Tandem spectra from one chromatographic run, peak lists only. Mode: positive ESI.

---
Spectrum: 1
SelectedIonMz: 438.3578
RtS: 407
mz: [133.0835, 151.0956, 177.1106, 183.2054, 239.1477, 240.1500, 241.1532, 271.2609, 421.3498, 422.3546, 423.3567]
intensity: [29.69, 5.12, 7.74, 5.18, 86.62, 15.54, 5.65, 5.65, 100.00, 23.74, 4.77]

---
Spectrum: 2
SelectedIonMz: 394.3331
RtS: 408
mz: [133.0835, 177.1103, 195.1208, 196.1241, 377.3241, 378.3273, 379.3274]
intensity: [12.43, 12.51, 100.00, 13.16, 72.22, 17.38, 4.87]

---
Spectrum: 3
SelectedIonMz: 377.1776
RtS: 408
mz: [105.0314, 111.0427, 133.0852, 165.0911, 177.0884, 178.0928, 183.0995, 195.1205, 196.1229, 201.1099, 255.1548]
intensity: [36.97, 5.20, 10.40, 4.11, 100.00, 14.51, 13.76, 26.83, 4.59, 8.83, 12.94]

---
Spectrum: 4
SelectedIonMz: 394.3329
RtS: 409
mz: [133.0840, 151.0933, 177.1092, 183.2086, 195.1207, 196.1214, 377.3238, 378.3279, 379.3336]
intensity: [14.65, 7.08, 8.97, 5.10, 100.00, 14.65, 62.21, 19.84, 4.69]

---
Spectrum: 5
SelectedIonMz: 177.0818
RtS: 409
mz: [105.0318, 106.0355, 107.0412, 123.0419, 125.0435, 161.1244]
intensity: [100.00, 10.40, 5.33, 23.47, 5.07, 6.93]

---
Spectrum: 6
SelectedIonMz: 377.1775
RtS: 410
mz: [105.0315, 107.0700, 111.0404, 123.0425, 129.0518, 133.0844, 135.0885, 151.0928, 177.0889, 178.0966, 183.1000, 195.1198, 196.1281, 201.1082, 215.1250, 255.1564, 263.0807, 269.2097]
intensity: [36.27, 6.22, 10.10, 10.36, 17.10, 20.20, 6.74, 10.88, 52.34, 7.77, 9.59, 100.00, 10.10, 14.25, 9.33, 8.55, 6.22, 7.00]

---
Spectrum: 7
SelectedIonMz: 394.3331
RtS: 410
mz: [127.1476, 133.0841, 141.1628, 151.0972, 177.1071, 195.1204, 196.1234, 252.0465, 377.3223, 378.3292, 379.3270]
intensity: [4.28, 24.52, 5.99, 5.42, 9.31, 100.00, 15.41, 4.47, 80.62, 15.49, 8.75]

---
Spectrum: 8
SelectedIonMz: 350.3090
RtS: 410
mz: [107.0617, 109.0602, 111.1170, 113.1296, 123.9454, 127.1455, 133.0847, 134.0852, 151.0461, 151.0951, 152.0932, 153.1015, 199.0594, 205.2043, 213.1430, 217.1498, 269.0672, 333.2976]
intensity: [6.19, 5.93, 5.41, 13.92, 5.67, 5.15, 11.60, 6.19, 5.41, 100.00, 11.60, 5.67, 5.67, 5.15, 6.19, 7.21, 5.41, 32.23]

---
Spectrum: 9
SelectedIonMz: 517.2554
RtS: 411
mz: [105.0316, 177.0891, 178.0928, 377.1934, 378.1957]
intensity: [24.61, 100.00, 18.66, 16.58, 5.56]

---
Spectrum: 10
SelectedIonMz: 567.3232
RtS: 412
mz: [133.0841, 177.1100, 183.2073, 221.1369, 265.1588, 271.2604, 309.1937, 315.2860, 327.1958, 371.2271, 509.3985, 553.4286, 554.4304]
intensity: [16.16, 22.52, 8.45, 6.49, 9.79, 6.98, 5.87, 8.45, 7.59, 38.31, 4.16, 100.00, 13.10]

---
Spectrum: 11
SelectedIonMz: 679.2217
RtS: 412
mz: [337.1033, 338.1059, 339.1139, 365.1326, 366.1362, 367.1323, 677.4717]
intensity: [50.39, 7.15, 6.09, 100.00, 22.52, 6.24, 5.33]

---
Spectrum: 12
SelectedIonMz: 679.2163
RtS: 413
mz: [337.1016, 338.1029, 365.1335, 366.1351, 367.1340, 677.4779]
intensity: [56.59, 12.16, 100.00, 19.60, 5.36, 10.59]

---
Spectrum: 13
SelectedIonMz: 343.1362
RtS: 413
mz: [105.0314, 158.9964, 163.0732, 164.0743, 230.1475, 241.0874, 243.1353, 255.1917, 259.2412, 327.2415, 341.2130, 341.2657]
intensity: [52.25, 4.90, 100.00, 10.66, 4.26, 4.26, 4.26, 5.12, 4.26, 4.05, 4.05, 10.24]

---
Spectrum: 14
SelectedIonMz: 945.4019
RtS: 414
mz: [105.0373, 129.0518, 177.0900, 184.1048, 273.1657, 423.1936, 545.2336, 569.2490, 599.2756, 623.3055, 745.3351, 746.3526, 823.4036, 906.4734, 924.4911, 940.4943, 941.4954, 942.4961]
intensity: [29.99, 43.33, 44.45, 29.99, 29.99, 90.02, 54.43, 100.00, 33.33, 55.55, 41.11, 38.90, 67.77, 34.44, 65.53, 35.56, 54.43, 94.41]

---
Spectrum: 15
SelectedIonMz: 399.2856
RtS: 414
mz: [91.0623, 105.0317, 118.9177, 177.0892, 178.0933, 196.1251, 230.1505, 281.2386, 290.2049, 302.0522, 371.4320, 379.3297, 380.3320, 383.2300, 385.9163, 396.2883, 397.2898, 397.7064]
intensity: [9.27, 24.33, 9.65, 100.00, 25.88, 7.34, 11.58, 9.27, 8.88, 8.11, 9.27, 13.90, 8.11, 8.11, 8.11, 8.11, 16.61, 8.88]

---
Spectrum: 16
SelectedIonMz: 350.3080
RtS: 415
mz: [105.0348, 113.1296, 119.0825, 127.1443, 133.0849, 145.0974, 147.0775, 151.0951, 152.0975, 153.0985, 169.1150, 177.9111, 183.2092, 217.1615, 218.1647, 267.1562, 285.1233, 333.2973]
intensity: [6.93, 11.27, 13.59, 7.81, 19.95, 7.81, 5.78, 100.00, 6.65, 5.78, 7.51, 5.78, 6.07, 6.36, 7.23, 6.93, 7.23, 19.08]

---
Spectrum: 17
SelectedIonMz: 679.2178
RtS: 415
mz: [143.1068, 177.0894, 337.1021, 338.1049, 365.1330, 365.2029, 366.1353, 367.1401, 377.1923, 388.2365, 677.4764]
intensity: [8.72, 7.27, 60.45, 15.99, 100.00, 4.07, 30.81, 9.74, 9.45, 4.07, 7.12]

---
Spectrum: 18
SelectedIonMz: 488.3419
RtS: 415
mz: [101.0571, 105.0344, 135.1024, 153.0908, 177.0869, 178.1074, 201.1075, 215.1246, 278.9995, 284.1868, 305.1561, 314.6724, 340.1154, 341.2634, 342.2769, 357.1920, 365.1479, 467.0713]
intensity: [29.65, 29.65, 25.94, 27.17, 32.12, 30.88, 28.41, 100.00, 28.41, 28.41, 27.17, 33.35, 40.75, 98.81, 41.99, 27.17, 29.65, 28.41]

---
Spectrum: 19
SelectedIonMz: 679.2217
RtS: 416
mz: [143.1033, 177.0927, 293.2067, 337.1027, 338.1038, 365.1334, 366.1374, 677.4822]
intensity: [8.08, 5.39, 4.04, 56.45, 12.72, 100.00, 29.35, 10.93]

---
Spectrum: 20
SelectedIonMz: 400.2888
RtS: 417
mz: [105.0322, 123.0444, 175.0140, 177.0451, 177.0889, 178.0939, 197.0170, 197.1315, 219.1378, 281.2524, 283.2699, 312.1735, 319.7609, 339.7307, 366.9930, 381.2961, 398.2981, 398.7596]
intensity: [39.66, 9.03, 5.23, 4.51, 100.00, 12.83, 6.89, 5.23, 4.51, 4.99, 4.75, 4.51, 6.18, 4.75, 4.99, 5.94, 5.23, 5.94]

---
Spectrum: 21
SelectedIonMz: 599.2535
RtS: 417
mz: [105.0303, 123.0469, 123.0815, 126.9673, 161.1194, 178.0921, 178.1234, 179.1012, 187.0717, 201.1153, 255.1950, 271.2709, 281.1024, 377.1892, 415.2548, 528.7883, 575.5616, 597.4629]
intensity: [100.00, 50.00, 44.24, 51.93, 42.31, 42.31, 50.00, 42.31, 42.31, 42.31, 42.31, 44.24, 42.31, 71.14, 61.55, 44.24, 61.55, 44.24]

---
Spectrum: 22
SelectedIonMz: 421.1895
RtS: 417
mz: [92.0421, 105.0325, 123.0440, 133.0836, 134.0876, 141.1067, 150.0314, 151.0929, 177.0918, 178.0943, 195.1212, 211.0237, 239.1512, 240.1549, 263.1388, 281.0559, 378.9763, 406.3289]
intensity: [34.26, 43.84, 35.62, 56.16, 31.52, 30.13, 43.84, 34.26, 100.00, 53.42, 31.52, 34.26, 89.05, 32.89, 34.26, 78.10, 30.13, 32.89]

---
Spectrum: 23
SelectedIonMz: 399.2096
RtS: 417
mz: [105.0316, 106.0377, 113.1318, 123.0408, 145.9081, 177.0887, 178.0892, 201.1096, 201.9818, 227.1054, 259.1069, 269.0706, 292.1558, 299.1637, 325.1733, 349.1283, 378.9841, 380.0143]
intensity: [49.03, 7.47, 7.14, 8.44, 6.17, 100.00, 12.99, 7.14, 7.47, 7.47, 6.82, 10.39, 6.49, 7.79, 7.14, 6.82, 6.49, 8.44]

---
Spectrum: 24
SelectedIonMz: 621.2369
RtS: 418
mz: [105.0308, 111.0416, 163.0741, 164.0779, 208.1254, 212.1168, 242.9557, 253.1917, 285.0663, 295.1505, 337.0990, 353.2341, 355.1798, 365.1330, 492.7224, 576.2726, 618.3008, 619.4345]
intensity: [34.86, 9.55, 50.63, 8.72, 10.38, 14.94, 12.87, 9.96, 10.79, 8.72, 14.11, 9.55, 8.72, 8.72, 9.96, 9.13, 9.55, 100.00]

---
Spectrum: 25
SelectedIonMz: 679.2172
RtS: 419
mz: [337.1016, 338.1093, 339.1067, 365.1335, 366.1365, 367.1409, 677.4765]
intensity: [53.52, 8.77, 4.33, 100.00, 15.94, 9.45, 5.01]

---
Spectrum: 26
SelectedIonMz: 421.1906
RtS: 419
mz: [94.0653, 105.0715, 125.0991, 149.0176, 175.0219, 178.1208, 195.1200, 209.1534, 239.1456, 273.8563, 281.0514, 337.1270, 363.1980, 370.1419, 379.9716, 401.2073, 418.1942, 419.1935]
intensity: [22.34, 20.21, 26.61, 21.28, 28.72, 25.53, 29.80, 21.28, 100.00, 23.41, 72.36, 23.41, 28.72, 23.41, 22.34, 21.28, 40.43, 37.24]

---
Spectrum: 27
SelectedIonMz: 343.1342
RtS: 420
mz: [105.0316, 121.0978, 141.1280, 163.0733, 164.0771, 169.0608, 171.0103, 205.2043, 217.0766, 241.1245, 277.0703, 280.9791, 291.0388, 291.2626, 317.9503, 324.2526, 327.7093, 341.2647]
intensity: [47.68, 6.51, 5.35, 100.00, 13.02, 4.65, 4.88, 4.88, 4.65, 4.65, 6.28, 5.35, 5.35, 5.12, 5.35, 5.35, 4.88, 5.81]

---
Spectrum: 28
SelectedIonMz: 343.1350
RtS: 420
mz: [105.0318, 106.0346, 163.0730, 164.0757, 299.0811]
intensity: [31.30, 7.86, 100.00, 19.23, 4.22]

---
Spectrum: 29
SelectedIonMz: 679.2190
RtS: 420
mz: [337.1034, 338.1066, 365.1328, 366.1360, 367.1357, 666.9499, 667.4564, 669.9408, 675.4860, 675.9752, 676.4857, 677.4880]
intensity: [71.19, 8.50, 100.00, 29.13, 7.40, 4.10, 4.25, 5.83, 5.36, 8.19, 6.30, 4.72]

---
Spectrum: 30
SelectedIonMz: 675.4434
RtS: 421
mz: [163.0734, 337.1028, 338.1058, 365.1336, 365.1922, 366.1349, 673.4879]
intensity: [5.08, 49.07, 6.06, 100.00, 5.36, 17.07, 4.23]

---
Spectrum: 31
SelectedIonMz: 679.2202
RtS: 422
mz: [337.1039, 338.1043, 365.1333, 366.1351, 367.1324]
intensity: [35.18, 8.36, 100.00, 17.74, 4.83]

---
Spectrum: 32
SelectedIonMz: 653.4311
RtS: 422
mz: [337.1024, 338.1049]
intensity: [100.00, 25.78]

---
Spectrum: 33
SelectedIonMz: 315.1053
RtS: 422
mz: [105.0304, 106.0358, 114.0641, 114.9683, 149.0574, 150.0611, 151.0576, 155.1016, 177.0888, 178.0881, 193.1543, 247.0915, 268.2720, 313.1678, 313.2326]
intensity: [15.92, 5.54, 8.31, 7.27, 100.00, 7.27, 6.92, 7.27, 6.23, 7.61, 6.57, 6.92, 6.57, 12.46, 6.23]

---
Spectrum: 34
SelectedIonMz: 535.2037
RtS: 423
mz: [119.0464, 119.0846, 133.1154, 141.1194, 165.0955, 177.0922, 179.0985, 191.1054, 285.7278, 295.1537, 319.0786, 329.7531, 377.1824, 442.1605, 495.1037, 511.5037, 522.5295, 533.3735]
intensity: [100.00, 48.83, 48.83, 58.17, 51.17, 55.83, 55.83, 48.83, 62.80, 53.50, 65.13, 58.17, 67.47, 60.47, 53.50, 51.17, 55.83, 58.17]

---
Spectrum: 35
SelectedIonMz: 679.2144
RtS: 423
mz: [337.1023, 338.1061, 365.1330, 366.1358]
intensity: [55.37, 11.03, 100.00, 27.20]

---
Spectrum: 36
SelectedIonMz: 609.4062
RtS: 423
mz: [102.0649, 105.0325, 133.0879, 146.0930, 163.0747, 176.0280, 177.0905, 221.1194, 293.1828, 333.1999, 377.2185, 395.3698, 447.3807, 453.7616, 600.9210, 601.4254, 603.3972, 607.1783]
intensity: [46.66, 71.66, 38.32, 41.64, 100.00, 39.99, 58.32, 39.99, 53.34, 43.33, 43.33, 44.98, 46.66, 44.98, 73.31, 71.66, 39.99, 50.00]

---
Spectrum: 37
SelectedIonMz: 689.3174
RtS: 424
mz: [105.0322, 111.0416, 111.1170, 177.0839, 179.0985, 217.1117, 243.2320, 337.0964, 377.1889, 378.1961, 379.2097, 493.3888, 657.8195, 659.3297, 670.5058, 685.3962, 686.5417, 687.5397]
intensity: [63.62, 37.87, 42.42, 84.85, 37.87, 36.35, 36.35, 100.00, 60.58, 46.96, 37.87, 40.88, 36.35, 36.35, 36.35, 51.50, 62.12, 51.50]

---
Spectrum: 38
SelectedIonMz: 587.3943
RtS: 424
mz: [109.0997, 124.0783, 191.1398, 288.1662, 289.1627, 322.1544, 337.1447, 411.3416, 417.0712, 436.1277, 483.2795, 497.9257, 509.3926, 578.9192, 579.4022, 581.3898, 581.8879, 585.3607]
intensity: [33.33, 36.67, 40.00, 35.00, 38.35, 41.68, 40.00, 35.00, 36.67, 41.68, 36.67, 41.68, 36.67, 100.00, 66.67, 36.67, 56.67, 48.35]

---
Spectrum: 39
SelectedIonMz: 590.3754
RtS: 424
mz: [133.0833, 199.0931, 232.1243, 273.1625, 337.0995, 338.1193, 377.1978, 444.1528, 477.8272, 480.8045, 481.1537, 500.3643, 578.9120, 579.4127, 581.3841, 587.4258, 587.9232, 588.4255]
intensity: [24.35, 19.88, 14.74, 17.31, 49.36, 14.74, 16.02, 16.02, 16.02, 16.66, 14.74, 15.38, 20.51, 35.25, 23.07, 100.00, 90.35, 74.98]

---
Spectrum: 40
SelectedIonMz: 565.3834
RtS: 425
mz: [89.0586, 102.0669, 133.0862, 139.1509, 166.0856, 177.1112, 225.1142, 273.1690, 289.1636, 327.7596, 365.1290, 545.3703, 556.8964, 557.3978, 557.8981, 558.9037, 559.3774, 563.3796]
intensity: [23.15, 45.38, 62.05, 23.15, 26.87, 68.56, 24.08, 36.12, 51.87, 25.00, 29.63, 35.20, 95.41, 100.00, 37.03, 38.90, 66.67, 25.93]

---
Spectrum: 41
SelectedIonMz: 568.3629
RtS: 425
mz: [109.0644, 133.0858, 144.0766, 221.1359, 265.1615, 333.1857, 350.7683, 396.2566, 525.5059, 556.8929, 557.3984, 557.8920, 559.8734, 560.3796, 560.8842, 565.4086, 565.9085, 566.4120]
intensity: [9.51, 19.72, 10.21, 13.38, 9.51, 11.97, 9.51, 10.57, 9.86, 28.87, 20.42, 13.38, 25.71, 12.68, 19.72, 100.00, 56.36, 47.17]

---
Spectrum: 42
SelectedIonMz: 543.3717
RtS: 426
mz: [102.0690, 133.0872, 134.0900, 221.1357, 253.1979, 337.1034, 347.1768, 429.2760, 498.4910, 507.4962, 510.0030, 531.5805, 534.8826, 535.3827, 535.8851, 536.3812, 537.3557, 537.8615]
intensity: [9.15, 16.95, 14.92, 9.49, 9.83, 13.22, 9.49, 13.22, 14.24, 20.68, 15.93, 9.49, 100.00, 61.34, 17.29, 12.88, 33.22, 15.26]

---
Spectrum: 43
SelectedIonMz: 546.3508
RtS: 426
mz: [102.0690, 133.0826, 177.1105, 210.1090, 337.1032, 338.0993, 422.2382, 523.3615, 525.2945, 534.8821, 535.3858, 535.8865, 537.3609, 537.8625, 538.3604, 543.3938, 543.8978, 544.4015]
intensity: [9.87, 13.82, 15.14, 9.87, 21.72, 10.53, 11.19, 11.19, 9.87, 47.40, 43.44, 22.70, 14.15, 22.04, 17.12, 100.00, 49.70, 50.68]

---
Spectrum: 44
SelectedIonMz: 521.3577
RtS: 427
mz: [123.0414, 133.0833, 177.0871, 177.1092, 217.0795, 221.1357, 251.1604, 317.7057, 318.7200, 375.2058, 385.2799, 451.4775, 512.8674, 513.3729, 513.8741, 514.8591, 515.3446, 515.8457]
intensity: [13.62, 24.73, 10.40, 11.11, 9.32, 12.18, 9.32, 9.68, 10.03, 9.68, 10.40, 10.40, 100.00, 70.26, 14.70, 10.03, 45.53, 29.03]

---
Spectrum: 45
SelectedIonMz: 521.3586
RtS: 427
mz: [133.0836, 177.1074, 223.1319, 265.1611, 284.2410, 377.2190, 399.2701, 414.7527, 415.2581, 417.2329, 490.8615, 512.1784, 512.8684, 513.3700, 513.8732, 515.3450, 515.8416, 518.3386]
intensity: [13.86, 13.66, 5.42, 5.82, 6.43, 7.03, 5.62, 11.25, 8.23, 15.27, 9.24, 5.82, 100.00, 97.62, 20.89, 53.22, 19.48, 7.84]

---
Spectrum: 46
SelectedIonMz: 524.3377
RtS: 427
mz: [133.0835, 221.1329, 289.1592, 329.2983, 331.1843, 333.1863, 337.0996, 494.3314, 512.8719, 513.3708, 513.8813, 515.3500, 515.8415, 521.2116, 521.3806, 521.8835, 522.2189, 522.3853]
intensity: [12.88, 11.68, 10.78, 9.88, 8.98, 12.88, 10.18, 9.28, 36.24, 49.40, 15.57, 50.60, 14.97, 26.65, 67.68, 100.00, 26.35, 27.24]

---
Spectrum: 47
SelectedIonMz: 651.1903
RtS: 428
mz: [337.1025, 338.1056, 339.1072, 365.1252, 649.4612]
intensity: [100.00, 18.38, 11.25, 4.71, 4.25]

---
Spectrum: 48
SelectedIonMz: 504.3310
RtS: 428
mz: [133.0826, 166.0882, 177.1102, 221.1466, 241.1214, 276.1443, 376.1984, 377.2129, 378.2334, 395.2257, 493.3323, 493.8357, 495.8383, 501.3188, 501.3700, 501.8462, 502.3475, 504.3251]
intensity: [32.89, 8.88, 15.78, 8.55, 8.22, 8.55, 9.21, 9.21, 9.54, 15.14, 44.73, 27.29, 11.18, 14.15, 14.81, 100.00, 72.02, 66.46]

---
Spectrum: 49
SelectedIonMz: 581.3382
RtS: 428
mz: [103.0596, 105.0328, 129.0553, 177.0872, 177.1111, 183.1037, 197.1202, 251.1835, 257.1717, 267.1530, 364.0318, 365.1289, 378.1947, 412.2170, 457.2197, 546.3733, 557.2206, 579.3439]
intensity: [59.06, 84.06, 47.71, 45.44, 100.00, 50.00, 59.06, 52.24, 81.82, 47.71, 65.89, 47.71, 84.06, 47.71, 47.71, 50.00, 50.00, 86.35]

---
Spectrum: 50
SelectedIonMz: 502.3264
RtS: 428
mz: [133.0823, 177.0891, 285.2783, 295.6868, 384.2310, 385.2413, 392.7542, 395.2176, 490.8549, 491.3555, 491.8581, 492.3581, 493.3320, 493.8342, 494.3394, 499.3712, 499.8687, 500.3757]
intensity: [12.65, 19.93, 17.09, 11.70, 16.45, 13.92, 12.65, 13.92, 100.00, 72.75, 14.24, 12.65, 58.85, 43.35, 12.34, 44.91, 57.60, 26.90]

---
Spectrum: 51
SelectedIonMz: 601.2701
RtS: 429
mz: [107.0411, 141.0688, 205.0192, 207.0510, 221.0254, 243.2240, 257.1710, 261.1149, 287.2556, 331.2892, 337.1056, 365.1288, 389.3240, 404.1834, 433.8139, 534.3481, 581.4674, 598.4873]
intensity: [30.99, 38.02, 49.31, 33.80, 30.99, 32.40, 35.21, 33.80, 30.99, 32.40, 39.46, 100.00, 46.50, 30.99, 35.21, 38.02, 33.80, 47.90]

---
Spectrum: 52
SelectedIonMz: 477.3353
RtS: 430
mz: [133.0835, 141.1681, 144.0742, 177.1088, 243.1508, 289.1583, 308.2305, 329.3077, 330.3057, 362.2190, 370.7375, 460.8281, 468.8433, 469.3451, 470.3442, 471.3208, 471.8222, 471.8702]
intensity: [13.35, 7.35, 7.35, 10.63, 7.63, 16.63, 9.27, 10.90, 7.35, 10.08, 10.63, 7.35, 87.21, 100.00, 10.35, 33.52, 17.44, 7.35]

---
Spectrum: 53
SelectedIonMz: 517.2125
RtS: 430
mz: [101.0573, 105.0317, 111.0420, 177.0886, 183.0983, 201.1115, 228.1299, 257.0668, 273.1667, 275.0789, 329.1273, 347.1336, 385.1113, 439.1628, 448.2386, 457.1719, 458.1786, 515.3891]
intensity: [13.61, 32.42, 21.03, 100.00, 22.27, 32.18, 13.61, 20.30, 36.13, 36.38, 14.11, 19.56, 25.00, 19.06, 21.03, 44.06, 14.85, 15.34]

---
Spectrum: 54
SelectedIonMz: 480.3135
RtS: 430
mz: [117.0927, 221.1377, 287.1647, 328.2529, 371.2346, 373.2079, 374.2228, 461.3212, 468.8386, 469.3470, 469.8444, 471.3227, 471.8210, 472.3218, 475.8432, 477.3563, 477.8554, 478.3602]
intensity: [13.05, 17.40, 12.61, 13.05, 16.09, 23.48, 13.92, 14.35, 100.00, 15.66, 41.74, 70.44, 75.69, 33.06, 21.31, 36.53, 16.96, 28.26]

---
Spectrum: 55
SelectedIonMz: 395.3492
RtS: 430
mz: [105.0689, 119.0825, 128.0606, 133.0996, 143.0903, 157.0970, 159.1136, 177.0833, 185.1324, 187.1478, 195.1209, 219.0142, 221.2264, 241.1953, 251.0459, 255.2166, 262.2622, 289.2844]
intensity: [80.04, 76.66, 43.34, 81.70, 85.01, 56.70, 60.01, 63.36, 100.00, 45.03, 61.67, 48.34, 56.70, 60.01, 98.34, 58.36, 55.01, 50.00]

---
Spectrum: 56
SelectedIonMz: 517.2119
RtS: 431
mz: [105.0306, 111.0413, 177.0896, 201.1111, 273.1689, 275.0767, 312.2226, 345.1277, 379.0987, 385.1116, 400.1897, 409.6820, 439.1613, 448.2643, 457.1731, 499.2229, 515.3465, 515.3861]
intensity: [61.79, 28.68, 100.00, 30.89, 65.46, 24.27, 20.59, 27.22, 22.06, 40.45, 30.89, 21.33, 29.41, 19.86, 86.07, 28.68, 36.78, 45.60]

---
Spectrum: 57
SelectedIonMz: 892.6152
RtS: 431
mz: [171.1377, 177.1143, 199.1716, 233.1189, 263.0420, 305.9172, 321.1631, 359.2492, 365.1376, 369.3658, 427.2097, 517.7323, 542.0276, 811.2080, 875.6304, 876.6323, 889.4674, 890.4551]
intensity: [28.76, 31.25, 27.50, 28.76, 30.00, 27.50, 31.25, 33.76, 48.76, 28.76, 37.51, 31.25, 31.25, 31.25, 100.00, 35.00, 72.53, 31.25]

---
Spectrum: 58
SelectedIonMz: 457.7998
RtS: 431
mz: [133.0863, 232.1304, 243.1415, 254.1381, 265.1647, 325.2895, 329.2979, 340.2055, 351.1992, 439.3284, 446.8287, 447.3291, 447.8317, 448.3446, 449.3077, 449.8105, 455.3414, 455.8404]
intensity: [12.08, 14.25, 11.77, 12.70, 10.84, 12.70, 11.77, 13.62, 19.51, 13.00, 100.00, 43.66, 29.43, 12.08, 77.09, 39.02, 21.99, 24.46]

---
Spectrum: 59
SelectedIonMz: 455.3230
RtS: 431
mz: [109.1059, 123.1146, 124.0800, 177.1429, 197.2219, 232.1265, 325.2884, 340.2006, 340.7133, 351.1946, 351.6962, 438.8099, 446.8285, 447.3346, 447.8328, 449.3082, 449.8089, 453.3199]
intensity: [10.55, 10.55, 12.66, 12.24, 16.46, 18.98, 21.52, 16.46, 10.97, 39.23, 29.96, 19.84, 100.00, 34.18, 20.25, 60.74, 42.19, 17.72]

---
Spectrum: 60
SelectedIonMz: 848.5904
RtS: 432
mz: [133.0830, 163.0786, 177.0848, 177.1086, 217.1382, 222.1413, 285.2751, 299.1053, 329.3024, 351.2080, 468.3013, 532.1448, 572.9794, 716.1547, 807.7579, 831.6016, 832.6066, 833.6005]
intensity: [14.20, 13.11, 12.57, 17.49, 12.57, 12.57, 29.51, 14.20, 20.21, 14.75, 15.30, 13.11, 13.66, 14.75, 13.11, 100.00, 43.18, 19.67]

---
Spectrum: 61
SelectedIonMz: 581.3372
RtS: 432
mz: [105.0308, 127.1085, 161.1295, 166.1011, 171.1404, 188.9199, 243.2316, 249.1209, 266.1143, 287.2524, 291.1541, 303.1799, 311.1452, 346.9734, 353.1482, 381.0150, 416.2435, 477.1715]
intensity: [76.66, 63.33, 76.66, 76.66, 76.66, 69.97, 79.98, 66.65, 73.34, 86.67, 66.65, 83.30, 83.30, 69.97, 66.65, 73.34, 100.00, 66.65]

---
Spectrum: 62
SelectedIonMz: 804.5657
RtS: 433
mz: [117.0874, 161.1134, 177.1095, 241.2586, 265.1616, 269.0445, 285.2787, 305.1146, 327.0870, 329.3055, 353.2155, 397.2359, 485.2951, 591.3569, 787.5745, 788.5779, 789.5795, 799.4279]
intensity: [16.45, 11.81, 28.69, 16.88, 22.77, 11.39, 13.50, 10.13, 13.07, 14.76, 13.50, 10.97, 13.50, 12.65, 100.00, 44.72, 16.02, 10.97]

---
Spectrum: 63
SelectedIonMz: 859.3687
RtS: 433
mz: [105.0331, 115.0754, 129.0728, 147.0848, 177.0869, 178.0926, 201.1113, 202.1061, 316.1865, 473.3227, 483.2151, 599.2895, 745.3219, 766.3032, 811.7010, 855.4503, 856.4714, 856.5562]
intensity: [50.74, 34.79, 37.68, 50.74, 100.00, 47.84, 33.34, 33.34, 55.08, 33.34, 34.79, 40.58, 49.29, 39.13, 46.40, 39.13, 40.58, 39.13]

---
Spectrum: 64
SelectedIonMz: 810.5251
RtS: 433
mz: [105.0328, 111.0856, 142.0506, 239.1036, 281.1391, 287.1412, 295.1880, 319.9245, 330.2986, 337.1037, 344.1202, 349.8531, 494.2947, 745.4234, 806.6016, 807.6039, 808.6149, 808.6622]
intensity: [36.37, 38.19, 36.37, 38.19, 38.19, 36.37, 45.49, 36.37, 38.19, 72.74, 38.19, 40.02, 40.02, 40.02, 100.00, 78.21, 85.46, 45.49]

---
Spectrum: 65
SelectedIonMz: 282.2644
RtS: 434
mz: [100.0748, 109.1006, 114.0893, 128.1070, 135.1143, 137.1274, 142.1215, 149.1312, 153.1252, 156.1399, 163.1469, 167.1721, 191.1781, 212.1941, 247.2390, 248.2393, 265.2520, 280.2330]
intensity: [29.44, 37.97, 31.01, 37.20, 30.22, 34.09, 30.22, 41.84, 42.61, 33.32, 44.16, 27.13, 41.07, 31.78, 100.00, 27.13, 74.39, 27.13]

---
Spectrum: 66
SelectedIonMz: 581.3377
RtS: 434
mz: [97.1092, 131.1045, 133.0862, 177.1116, 178.1075, 221.1319, 266.1693, 267.1474, 268.1646, 275.1607, 283.1688, 342.8673, 371.2229, 404.0357, 427.2837, 500.4489, 567.4382, 567.7231]
intensity: [31.01, 28.73, 41.35, 22.98, 24.12, 22.98, 26.43, 40.21, 32.18, 27.57, 22.98, 27.57, 100.00, 26.43, 24.12, 32.18, 28.73, 22.98]

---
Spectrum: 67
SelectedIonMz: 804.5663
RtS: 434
mz: [121.0278, 133.0856, 157.1019, 159.0992, 175.1271, 209.1132, 265.1648, 266.1661, 336.0359, 352.2482, 365.1301, 391.2385, 445.1129, 473.3139, 549.3658, 753.5167, 787.5765, 788.5886]
intensity: [45.65, 47.84, 45.65, 50.00, 47.84, 52.19, 52.19, 41.31, 43.50, 47.84, 89.15, 41.31, 43.50, 45.65, 50.00, 58.69, 100.00, 73.92]

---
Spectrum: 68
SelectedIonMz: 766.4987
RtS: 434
mz: [125.1058, 133.0788, 188.0764, 200.1549, 321.0883, 333.9835, 365.1329, 425.3256, 433.7106, 449.2940, 452.8051, 501.3833, 505.3354, 607.8890, 746.5463, 762.1533, 762.5873, 763.5789]
intensity: [39.66, 39.66, 36.21, 41.38, 41.38, 37.94, 55.17, 37.94, 39.66, 65.54, 39.66, 46.55, 39.66, 37.94, 39.66, 43.11, 63.79, 100.00]

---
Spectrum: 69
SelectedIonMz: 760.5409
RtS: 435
mz: [97.0994, 105.0369, 209.0959, 221.1395, 279.1823, 285.2775, 329.3008, 372.2832, 414.1854, 419.2219, 450.3098, 468.2711, 479.3801, 521.2261, 523.4344, 728.2187, 743.5491, 744.5497]
intensity: [20.87, 23.48, 20.87, 53.90, 20.00, 22.61, 37.39, 20.00, 20.87, 19.13, 27.81, 20.87, 30.43, 20.00, 20.00, 21.74, 100.00, 60.02]

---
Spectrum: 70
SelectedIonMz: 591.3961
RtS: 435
mz: [91.0548, 108.0887, 119.0825, 133.0971, 141.0618, 145.0495, 163.1471, 177.0845, 183.1064, 388.6592, 393.3557, 411.3591, 412.2495, 412.3626, 413.3647, 429.3669, 430.3664, 589.4306]
intensity: [4.19, 4.35, 4.52, 4.52, 4.35, 8.21, 4.86, 4.02, 4.19, 4.52, 4.52, 100.00, 4.19, 25.46, 6.20, 18.76, 5.03, 7.20]

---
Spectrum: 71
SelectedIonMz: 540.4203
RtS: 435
mz: [133.0853, 149.0564, 221.1336, 265.1583, 283.1739, 309.1924, 327.2007, 328.2015, 329.1986, 368.1441, 369.2360, 372.1029, 451.4988, 491.6725, 507.9847, 509.9987, 523.4167, 524.4116]
intensity: [10.47, 7.94, 8.67, 9.39, 7.94, 9.03, 100.00, 18.77, 9.75, 8.30, 8.30, 8.30, 10.47, 8.30, 9.03, 7.94, 22.74, 13.00]

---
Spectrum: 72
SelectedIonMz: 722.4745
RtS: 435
mz: [105.0272, 149.0564, 155.1221, 165.0164, 221.1319, 227.1293, 277.2159, 315.1312, 316.1308, 331.2025, 337.0954, 353.2203, 365.1301, 718.5571, 719.3052, 719.5659, 720.3088, 720.4387]
intensity: [50.00, 73.23, 41.09, 39.30, 46.42, 44.63, 51.79, 42.84, 42.84, 50.00, 46.42, 42.84, 85.69, 96.42, 75.02, 100.00, 76.81, 46.42]

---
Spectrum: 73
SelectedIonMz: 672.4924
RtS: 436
mz: [133.0834, 163.0734, 177.1096, 178.1115, 197.2276, 205.1389, 221.1398, 241.2496, 265.1641, 285.2742, 309.1890, 329.3011, 459.2788, 461.2904, 611.4790, 655.4944, 656.4965, 657.5084]
intensity: [24.30, 5.91, 16.43, 6.24, 7.39, 10.84, 11.83, 5.75, 14.12, 14.78, 6.90, 6.24, 9.85, 5.58, 8.21, 100.00, 62.74, 15.11]

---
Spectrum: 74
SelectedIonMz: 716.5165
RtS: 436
mz: [105.0327, 111.1234, 133.0802, 177.0894, 178.0916, 256.1551, 337.1027, 343.1607, 353.2117, 377.1908, 378.2039, 391.0617, 505.2383, 523.4299, 553.2919, 699.3458, 699.5234, 700.5281]
intensity: [31.64, 11.19, 22.00, 54.05, 13.12, 10.42, 20.46, 10.81, 13.12, 100.00, 29.73, 10.42, 11.96, 19.30, 10.42, 11.19, 63.68, 37.06]

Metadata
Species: Homo sapiens
MS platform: maXis
Preparation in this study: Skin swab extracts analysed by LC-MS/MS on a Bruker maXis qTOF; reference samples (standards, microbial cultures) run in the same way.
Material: skin swab
Title: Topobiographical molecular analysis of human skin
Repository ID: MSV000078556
